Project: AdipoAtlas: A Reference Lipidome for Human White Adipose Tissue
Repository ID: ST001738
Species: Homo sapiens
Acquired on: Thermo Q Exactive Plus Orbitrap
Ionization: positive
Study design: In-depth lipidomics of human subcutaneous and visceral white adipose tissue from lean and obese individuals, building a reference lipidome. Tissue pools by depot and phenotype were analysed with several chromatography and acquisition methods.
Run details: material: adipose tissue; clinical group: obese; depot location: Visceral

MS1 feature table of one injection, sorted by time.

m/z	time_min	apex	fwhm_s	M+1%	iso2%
158.027	20.70	2.1e7	3	-	-
100.076	20.72	4.3e6	5	-	-
872.814	20.72	2.8e6	9	-	-
102.128	20.73	8.7e7	2	-	-
141.000	20.74	7.5e6	9	-	-
102.128	20.75	8.9e7	2	-	-
214.084	20.76	2.0e6	10	-	-
102.128	20.77	8.9e7	2	-	-
215.089	20.77	2.1e6	4	-	-
100.087	20.79	2.8e6	11	-	-
215.089	20.80	2.3e6	7	-	-
214.085	20.81	2.4e6	10	-	-
214.095	20.81	2.2e6	6	-	-
102.128	20.81	9.4e7	3	-	-
158.027	20.83	2.4e7	15	7	5
141.000	20.83	7.7e6	6	-	-
214.084	20.83	2.4e6	8	-	-
214.095	20.84	2.1e6	7	-	-
102.128	20.85	1.1e8	4	-	-
903.740	20.85	1.7e7	38	-	-
919.714	20.85	6.8e6	35	57	-
144.982	20.86	5.7e6	8	-	-
100.076	20.88	4.4e6	10	-	-
102.128	20.88	1.0e8	3	8	-
144.982	20.90	6.0e6	2	-	-
146.980	20.91	2.8e6	38	-	-
215.089	20.92	2.9e6	7	-	-
103.132	20.94	7.9e6	4	-	-
100.076	20.94	4.5e6	3	-	-
102.128	20.96	1.1e8	3	0	-
910.785	20.96	3.5e6	27	73	-
839.709	20.96	2.8e6	11	-	-
144.982	21.00	5.8e6	7	-	-
102.530	21.00	2.9e6	4	17	-
865.725	21.01	6.7e6	22	59	21
861.773	21.02	6.0e7	15	31	7
100.076	21.02	4.5e6	13	-	-
881.699	21.02	2.3e6	23	67	-
214.084	21.04	2.4e6	12	-	-
215.089	21.04	2.1e6	5	-	-
